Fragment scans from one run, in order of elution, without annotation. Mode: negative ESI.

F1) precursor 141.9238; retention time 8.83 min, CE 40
strong: 99.926, 141.924 | medium: 59.014, 60.017 | weak: 50.028, 90.100

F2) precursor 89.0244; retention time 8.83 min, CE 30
strong: 89.024 | weak: 74.081

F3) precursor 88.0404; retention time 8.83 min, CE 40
strong: 88.040 | medium: 59.832

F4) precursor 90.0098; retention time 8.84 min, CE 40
strong: 90.010 | medium: 86.854

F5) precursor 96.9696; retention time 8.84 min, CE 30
strong: 78.959, 96.970

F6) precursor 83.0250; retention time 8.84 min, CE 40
strong: 83.025 | weak: 75.647

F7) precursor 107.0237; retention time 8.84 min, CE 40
strong: 107.024 | medium: 92.092

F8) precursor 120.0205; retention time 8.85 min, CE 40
strong: 61.988, 93.021 | medium: 66.010

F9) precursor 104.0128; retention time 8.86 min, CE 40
strong: 104.013 | weak: 64.379, 65.107, 100.454

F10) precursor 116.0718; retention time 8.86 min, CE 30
strong: 99.926 | medium: 116.072

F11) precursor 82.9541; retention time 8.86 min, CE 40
strong: 82.954 | weak: 66.960

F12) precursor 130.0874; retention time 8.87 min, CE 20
strong: 130.087 | weak: 53.793, 76.119, 92.311, 99.609

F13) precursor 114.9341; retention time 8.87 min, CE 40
strong: 114.934 | medium: 97.931 | weak: 84.938, 86.954, 99.926

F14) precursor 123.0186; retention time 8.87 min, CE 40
strong: 123.019 | medium: 82.610

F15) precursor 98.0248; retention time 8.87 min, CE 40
strong: 98.025 | weak: 63.715, 71.689, 81.322, 96.315

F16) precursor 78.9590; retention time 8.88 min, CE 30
strong: 78.959 | medium: 63.054, 75.426

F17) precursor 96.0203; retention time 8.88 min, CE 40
strong: 96.020 | weak: 50.003, 77.970

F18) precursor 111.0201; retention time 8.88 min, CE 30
strong: 111.020 | medium: 56.863

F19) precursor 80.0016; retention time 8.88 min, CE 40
strong: 80.002 | weak: 65.190

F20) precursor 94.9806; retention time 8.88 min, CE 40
strong: 76.970, 94.981 | weak: 59.020

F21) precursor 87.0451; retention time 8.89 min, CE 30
strong: 87.045 | medium: 50.790

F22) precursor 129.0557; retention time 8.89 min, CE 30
strong: 81.041, 129.056

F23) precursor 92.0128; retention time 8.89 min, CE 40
strong: 65.015, 66.010 | medium: 72.923

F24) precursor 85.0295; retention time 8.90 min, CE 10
strong: 84.991, 85.004 | medium: 84.951, 85.030

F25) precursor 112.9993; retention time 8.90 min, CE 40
strong: 68.996, 112.999

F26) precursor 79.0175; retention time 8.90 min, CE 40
strong: 79.018 | medium: 51.017

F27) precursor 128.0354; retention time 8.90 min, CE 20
strong: 128.035 | weak: 78.083, 115.382

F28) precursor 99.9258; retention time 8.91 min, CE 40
strong: 99.926 | weak: 60.978

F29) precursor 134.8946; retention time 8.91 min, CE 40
strong: 134.895 | weak: 66.010, 99.926

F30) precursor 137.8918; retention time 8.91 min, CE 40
strong: 137.892 | weak: 100.926

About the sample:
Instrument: Thermo Orbitrap Exploris 120
Run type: pooled QC
Sample: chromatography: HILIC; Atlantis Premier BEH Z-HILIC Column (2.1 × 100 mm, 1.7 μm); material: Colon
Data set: Metabolic Flux Analysis of Glycolysis and the Pentose Phosphate Pathway Using U-¹³C-Glucose Stable Isotope Tracing in WT type and TIGAR-knockout HIEC-6 cells
Accession: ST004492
